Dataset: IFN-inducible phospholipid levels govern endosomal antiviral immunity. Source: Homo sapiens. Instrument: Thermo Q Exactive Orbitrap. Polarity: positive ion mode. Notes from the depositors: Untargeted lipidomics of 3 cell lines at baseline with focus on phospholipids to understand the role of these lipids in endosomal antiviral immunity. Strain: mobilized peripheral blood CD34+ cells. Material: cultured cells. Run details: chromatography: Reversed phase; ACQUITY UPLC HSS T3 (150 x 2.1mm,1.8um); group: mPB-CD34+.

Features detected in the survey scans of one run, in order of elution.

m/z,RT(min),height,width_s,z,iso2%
175.9549,9.33,1.0e4,11,-,-
178.0034,9.33,1.0e4,10,-,-
830.5702,9.34,7.4e4,6,1,-
266.1729,9.34,1.1e4,33,-,-
272.2586,9.34,1.1e4,7,-,-
217.1052,9.34,1.0e4,14,-,-
143.1180,9.34,1.0e4,27,-,-
160.0067,9.34,9.9e3,14,-,-
150.1278,9.34,9.7e3,5,-,-
778.5357,9.36,5.8e4,16,1,-
814.5592,9.36,4.3e4,18,1,-
618.5127,9.36,3.6e4,4,-,-
234.9174,9.36,1.8e4,188,-,-
221.9795,9.36,1.7e4,69,-,-
887.5127,9.36,1.7e4,7,-,-
169.1640,9.36,1.6e4,55,-,-
688.4911,9.36,1.4e4,4,-,-
156.0788,9.36,1.4e4,7,-,-
260.0066,9.36,1.4e4,81,-,-
549.4708,9.36,1.2e4,11,-,-
286.9706,9.36,1.2e4,12,-,-
159.0693,9.36,1.1e4,23,-,-
218.0102,9.37,9.5e4,166,-,-
427.3785,9.37,7.4e4,5,-,-
553.3900,9.37,5.0e4,4,-,-
632.5281,9.37,4.9e4,4,-,-
485.4316,9.37,3.9e4,4,-,-
809.5747,9.37,3.7e4,14,-,-
132.1332,9.37,2.7e4,54,-,-
444.4051,9.37,2.1e4,4,-,-
132.1342,9.37,2.0e4,27,-,-
249.2431,9.37,1.7e4,12,-,-
141.0916,9.37,1.5e4,54,-,-
241.1226,9.37,1.5e4,84,-,-
263.1705,9.37,1.5e4,87,-,-
664.5275,9.37,1.5e4,4,-,-
140.0683,9.37,1.3e4,78,-,-
126.0916,9.37,1.2e4,180,-,-
132.0962,9.37,9.0e3,4,-,-
828.5511,9.39,9.9e4,7,1,-
738.5069,9.39,7.7e4,6,1,-
192.9446,9.39,2.2e4,55,-,-
760.4896,9.39,1.5e4,4,-,-
860.5406,9.39,1.5e4,22,-,-
863.5141,9.39,1.5e4,12,-,-
564.4295,9.40,9.5e4,5,-,-
1210.8137,9.40,8.1e4,4,1,42
1215.7693,9.40,4.0e4,4,1,-
605.4561,9.40,3.5e4,4,-,-
183.1826,9.40,2.8e4,5,-,-
913.5294,9.40,2.1e4,6,-,-
221.2184,9.40,1.3e4,16,-,-
277.9220,9.40,1.2e4,23,-,-
220.0278,9.42,3.8e4,138,-,-
203.0088,9.42,1.5e4,53,-,-
719.5411,9.42,1.4e4,15,-,-
628.9586,9.42,1.3e4,138,-,-
263.0665,9.42,1.2e4,38,-,-
192.0069,9.42,1.1e4,44,-,-
198.1986,9.42,1.0e4,12,-,-
862.6250,9.43,3.6e4,4,-,-
714.5071,9.43,3.3e4,5,-,-
369.3517,9.43,2.0e4,7,-,-
769.5567,9.43,1.7e4,4,-,-
264.1573,9.43,1.3e4,26,-,-
282.2544,9.43,1.2e4,31,-,-
238.2278,9.43,1.1e4,12,-,-
157.0537,9.43,9.9e3,8,-,-
577.5187,9.43,9.5e3,9,-,-
140.9958,9.45,2.4e4,140,-,-
252.2280,9.45,1.2e4,14,-,-
516.4262,9.46,7.3e4,5,1,-
745.5566,9.48,2.3e4,18,-,-
790.6298,9.48,1.5e4,64,-,-
578.9037,9.48,1.2e4,7,-,-
216.0910,9.48,9.4e3,7,-,-
764.5199,9.49,1.0e5,13,1,-
812.5428,9.49,6.7e4,17,-,-
461.3625,9.49,5.3e4,11,1,-
823.4866,9.49,2.1e4,4,-,-
801.5431,9.49,1.5e4,4,-,-
840.5743,9.51,5.2e4,19,1,-
672.5415,9.51,4.1e4,13,-,-
813.4977,9.51,2.6e4,6,-,-
857.5882,9.51,2.3e4,7,-,-
528.4991,9.51,2.3e4,7,-,-
519.4163,9.51,1.5e4,9,-,-
425.3626,9.51,1.5e4,7,-,-
483.3447,9.51,1.1e4,5,-,-
235.9870,9.54,1.5e4,57,-,-
455.4095,9.54,4.2e4,7,-,-
477.3917,9.54,3.8e4,9,-,-
249.2431,9.54,1.7e4,9,-,-
677.4966,9.54,1.6e4,12,-,-
770.5679,9.57,2.3e4,12,1,-
836.5423,9.57,2.2e4,34,-,-
203.0340,9.57,2.0e4,94,-,-
301.1411,9.57,1.5e4,37,-,-
839.5132,9.57,9.1e4,7,1,-
127.1253,9.57,3.4e4,13,-,-
770.5100,9.57,3.0e4,7,-,-
673.5446,9.57,1.9e4,11,-,-
812.4931,9.57,1.4e4,4,-,-
849.4930,9.57,1.4e4,6,-,-
924.4904,9.57,1.4e4,3,-,-
248.0654,9.57,1.4e4,43,-,-
227.2008,9.57,1.3e4,22,-,-
605.5489,9.57,1.3e4,8,-,-
141.1025,9.57,1.1e4,10,-,-
664.4909,9.59,1.7e4,3,-,-
279.1845,9.60,2.2e4,99,-,-
236.0425,9.60,1.5e4,75,-,-
200.1646,9.60,1.2e4,14,-,-
852.4666,9.60,1.2e4,4,-,-
264.1570,9.60,1.1e4,6,-,-
127.1294,9.60,1.1e4,8,-,-
253.2162,9.60,1.1e4,7,-,-
854.5666,9.62,3.3e4,11,1,-
507.4024,9.62,3.0e4,5,-,-
197.1978,9.62,3.0e4,44,-,-
467.4094,9.62,2.2e4,4,-,-
220.0026,9.62,1.8e4,137,-,-
502.4467,9.62,1.7e4,3,-,-
278.2886,9.62,1.5e4,131,-,-
141.1853,9.62,1.4e4,26,-,-
889.5281,9.63,1.0e5,6,1,-
880.5819,9.63,6.5e4,5,1,-
820.5238,9.63,3.9e4,6,1,-
255.2319,9.63,2.4e4,563,-,-
658.5261,9.63,2.2e4,5,-,-
899.5095,9.63,2.1e4,5,-,-
132.0843,9.63,1.2e4,9,-,-
227.0012,9.63,1.1e4,9,-,-
690.5066,9.65,1.1e5,6,1,-
727.5724,9.65,6.6e4,5,1,-
840.6217,9.65,6.5e4,5,1,-
161.0144,9.65,4.7e4,156,-,-
218.1065,9.65,2.6e4,103,-,-
793.0523,9.65,2.6e4,5,-,-
876.5100,9.65,1.8e4,4,-,-
841.5199,9.65,1.4e4,7,-,-
196.1810,9.65,1.3e4,66,-,-
259.0967,9.65,1.3e4,7,-,-
132.1451,9.65,1.2e4,12,-,-
775.6398,9.65,1.1e4,17,-,-
838.5094,9.66,2.4e4,4,-,-
862.5550,9.66,2.2e4,17,1,-
856.5370,9.66,2.0e4,4,-,-
781.0520,9.66,1.7e4,4,-,-
766.5732,9.66,1.6e4,7,-,-
816.6205,9.68,7.4e4,6,1,-
846.5401,9.68,5.3e4,6,1,-
796.5249,9.68,4.2e4,7,1,-
723.5102,9.68,2.3e4,32,-,-
141.1340,9.68,2.0e4,5,-,-
234.9173,9.68,1.7e4,19,-,-
815.6988,9.68,1.5e4,7,-,-
237.1374,9.68,1.5e4,68,-,-
313.1435,9.68,1.3e4,13,-,-
578.9033,9.68,1.3e4,10,-,-
750.5415,9.68,1.2e4,12,-,-
427.3782,9.68,1.1e4,6,-,-
155.1069,9.68,9.9e3,12,-,-
915.5440,9.69,1.1e5,7,1,-
866.6373,9.69,1.0e5,5,1,-
717.5897,9.69,4.5e4,5,-,-
806.0602,9.69,2.9e4,6,-,-
875.5093,9.69,2.6e4,8,-,-
888.5251,9.69,2.3e4,5,-,-
925.5256,9.69,2.1e4,5,-,-
831.0682,9.69,1.8e4,3,-,-
186.1489,9.69,1.4e4,6,-,-
235.1220,9.69,1.3e4,44,-,-
856.5821,9.71,8.1e4,14,-,-
720.5536,9.71,6.5e4,10,1,-
816.5520,9.71,5.8e4,4,1,-
279.1480,9.71,3.4e4,114,-,-
692.5175,9.71,2.5e4,12,-,-
491.4070,9.71,1.8e4,9,-,-
819.5711,9.71,1.4e4,3,-,-
272.2584,9.71,1.2e4,14,-,-
891.5439,9.72,8.9e4,7,1,-
842.6374,9.72,5.7e4,6,1,-
235.2330,9.72,3.7e4,5,-,-
469.4250,9.72,2.7e4,10,-,-
794.0603,9.72,1.5e4,5,-,-
738.5043,9.74,7.8e4,7,1,-
822.5410,9.74,3.6e4,7,1,-
901.5246,9.74,1.9e4,6,-,-
169.1773,9.74,1.8e4,15,-,-
760.4883,9.74,1.8e4,5,-,-
267.1954,9.74,1.5e4,93,-,-
183.1941,9.74,1.1e4,38,-,-
884.6158,9.74,9.1e4,6,1,-
895.4786,9.74,3.0e4,6,1,-
906.5974,9.74,1.8e4,5,-,-
864.5235,9.74,1.6e4,6,-,-
262.1500,9.74,1.5e4,14,-,-
141.1025,9.74,1.3e4,10,-,-
1199.7729,9.77,5.9e4,4,1,-
